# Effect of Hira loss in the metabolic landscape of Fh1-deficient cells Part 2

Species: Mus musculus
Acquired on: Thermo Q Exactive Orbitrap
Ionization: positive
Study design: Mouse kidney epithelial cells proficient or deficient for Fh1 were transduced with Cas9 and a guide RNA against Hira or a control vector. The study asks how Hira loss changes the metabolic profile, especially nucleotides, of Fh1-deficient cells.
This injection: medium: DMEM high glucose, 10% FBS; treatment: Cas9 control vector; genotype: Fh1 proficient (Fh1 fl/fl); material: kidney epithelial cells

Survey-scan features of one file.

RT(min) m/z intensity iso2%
7.27 212.178 2.1e5 -
7.29 98.984 5.5e5 -
7.29 305.159 1.6e5 -
7.29 177.054 1.3e5 -
7.29 150.058 1.2e5 -
7.29 339.158 1.1e5 -
7.31 212.127 3.9e5 -
7.31 212.063 3.9e5 -
7.31 189.123 2.5e5 -
7.31 209.069 1.6e5 -
7.31 244.118 1.1e5 -
7.33 79.021 9.7e5 -
7.33 212.124 2.9e5 -
7.33 365.207 2.8e5 -
7.33 212.012 2.1e5 -
7.33 212.132 1.7e5 -
7.35 203.053 8.3e5 -
7.35 235.080 5.4e5 -
7.35 196.080 2.3e5 -
7.35 162.105 1.8e5 -
7.35 210.113 1.1e5 -
7.35 268.104 1.1e5 -
7.35 116.107 1.1e5 -
7.37 212.106 8.0e5 -
7.37 257.149 4.4e5 27
7.37 404.236 2.4e5 -
7.37 248.124 2.4e5 -
7.37 200.172 1.5e5 -
7.37 226.107 1.2e5 -
7.39 250.051 1.0e6 -
7.39 136.062 3.9e5 -
7.39 158.081 3.0e5 -
7.39 203.103 2.3e5 -
7.39 242.158 1.1e5 -
7.41 347.170 3.7e5 -
7.41 391.284 2.9e5 -
7.41 332.185 2.7e5 -
7.41 127.087 1.6e5 -
7.41 162.076 1.5e5 -
7.41 246.133 1.4e5 -
7.41 410.183 1.3e5 -
7.41 162.090 1.1e5 -
7.43 240.142 5.8e5 -
7.43 383.217 5.4e5 -
7.43 88.112 3.1e5 -
7.43 162.105 2.8e5 -
7.43 204.087 2.4e5 -
7.43 127.039 2.4e5 -
7.43 212.011 2.3e5 -
7.43 142.086 2.2e5 -
7.43 212.059 2.0e5 -
7.43 148.043 1.8e5 -
7.43 224.128 1.4e5 -
7.43 183.101 1.3e5 -
7.43 167.107 1.3e5 -
7.43 136.070 1.3e5 -
7.43 225.123 1.1e5 -
7.46 180.087 9.8e5 -
7.46 236.073 4.0e5 -
7.46 212.075 2.3e5 -
7.46 85.028 2.0e5 -
7.46 287.149 1.4e5 -
7.46 165.045 1.2e5 -
7.48 193.095 9.0e5 -
7.48 198.097 3.5e5 -
7.48 420.213 3.4e5 -
7.48 275.103 2.3e5 -
7.48 422.184 1.7e5 -
7.48 354.036 1.7e5 -
7.48 107.070 1.2e5 -
7.48 163.060 1.2e5 -
7.48 162.101 1.1e5 -
7.50 118.065 8.1e5 -
7.50 393.169 7.0e5 -
7.50 212.081 3.8e5 -
7.50 154.086 1.6e5 -
7.50 212.070 1.5e5 -
7.50 353.207 1.1e5 -
7.52 86.060 3.2e5 -
7.52 109.065 1.8e5 -
7.52 147.076 1.5e5 -
7.52 115.075 1.5e5 -
7.52 495.091 1.4e5 -
7.54 98.984 6.0e5 -
7.54 124.087 5.9e5 -
7.54 228.123 5.0e5 -
7.54 437.133 4.1e5 -
7.54 145.049 3.8e5 -
7.54 172.097 2.8e5 -
7.54 103.054 2.4e5 -
7.54 256.165 2.2e5 -
7.54 182.051 1.6e5 -
7.56 182.072 9.9e5 -
7.56 204.063 7.4e5 -
7.56 182.150 3.1e5 -
7.56 363.155 2.7e5 -
7.56 213.121 2.5e5 -
7.56 431.197 2.5e5 -
7.56 163.110 1.6e5 -
7.56 384.221 1.6e5 -
7.56 182.100 1.5e5 -
7.56 262.144 1.4e5 -
7.56 110.060 1.3e5 -
7.56 187.108 1.2e5 -
7.56 318.154 1.2e5 -
7.56 421.215 1.1e5 -
7.58 226.045 1.2e6 -
7.58 79.021 9.6e5 -
7.58 182.088 7.0e5 -
7.58 182.092 4.6e5 -
7.58 313.175 4.3e5 -
7.58 182.057 3.7e5 -
7.58 212.179 2.4e5 -
7.58 107.049 1.9e5 -
7.58 215.023 1.4e5 -
7.60 118.065 1.1e6 -
7.60 91.054 9.2e5 -
7.60 161.092 2.4e5 -
7.60 136.081 2.0e5 -
7.60 385.137 1.6e5 -
7.60 148.097 1.6e5 -
7.60 188.070 1.6e5 -
7.60 142.123 1.2e5 -
7.60 89.060 1.2e5 -
7.60 198.112 1.2e5 -
7.62 164.070 4.1e5 -
7.62 212.065 2.5e5 -
7.62 174.992 2.3e5 -
7.62 429.101 2.0e5 -
7.62 247.129 1.9e5 -
7.62 177.102 1.4e5 -
7.62 165.066 1.3e5 -
7.62 126.091 1.2e5 -
7.62 212.053 1.2e5 -
7.62 361.222 1.2e5 -
7.62 162.123 1.2e5 -
7.64 114.091 1.0e6 -
7.64 95.049 7.7e5 -
7.64 121.065 6.5e5 -
7.64 88.076 4.0e5 -
7.64 137.060 3.5e5 -
7.64 167.059 1.6e5 -
7.64 227.048 1.6e5 -
7.64 212.072 1.6e5 -
7.64 162.121 1.5e5 -
7.64 100.112 1.3e5 -
7.64 221.138 1.3e5 -
7.64 288.225 1.2e5 -
7.64 199.108 1.2e5 -
7.64 162.135 1.1e5 -
7.64 127.075 1.1e5 -
7.66 183.079 6.6e5 -
7.66 98.984 6.3e5 -
7.66 206.081 3.9e5 -
7.66 182.013 3.1e5 -
7.66 182.108 3.0e5 -
7.66 193.134 3.0e5 -
7.66 164.118 2.4e5 -
7.66 369.213 2.3e5 -
7.66 212.009 2.3e5 -
7.66 182.097 2.0e5 -
7.66 142.948 1.8e5 -
7.66 161.137 1.2e5 -
7.68 182.075 9.2e5 -
7.68 91.054 8.1e5 -
7.68 124.047 6.7e5 -
7.68 136.062 3.4e5 -
7.68 184.073 1.5e5 -
7.68 182.112 1.4e5 -
7.68 108.081 1.3e5 -
7.68 160.076 1.3e5 -
7.68 445.054 1.1e5 -
7.71 229.118 1.3e5 -
7.75 79.021 7.6e5 -
7.75 138.082 1.2e5 -
7.75 421.200 1.1e5 -
7.77 160.133 1.1e6 -
7.77 88.076 3.1e5 -
7.77 182.111 1.7e5 -
7.77 182.016 1.6e5 -
7.77 212.133 1.5e5 -
7.77 344.034 1.3e5 -
7.81 136.112 1.6e5 -
7.81 167.058 1.3e5 -
7.81 259.154 1.2e5 -
7.81 329.160 1.1e5 -
7.83 212.062 2.6e5 -
7.85 220.182 1.3e5 -
7.85 145.097 1.2e5 -
7.88 212.065 2.0e5 -
7.90 102.128 1.2e6 -
7.90 144.102 4.4e5 -
7.90 272.134 1.4e5 -
7.92 212.078 1.9e5 -
7.92 549.064 1.4e5 -
7.92 558.050 1.3e5 -
7.98 88.076 2.1e5 -
8.00 525.558 1.1e5 -
8.02 505.048 3.8e5 -
8.02 212.078 1.2e5 -
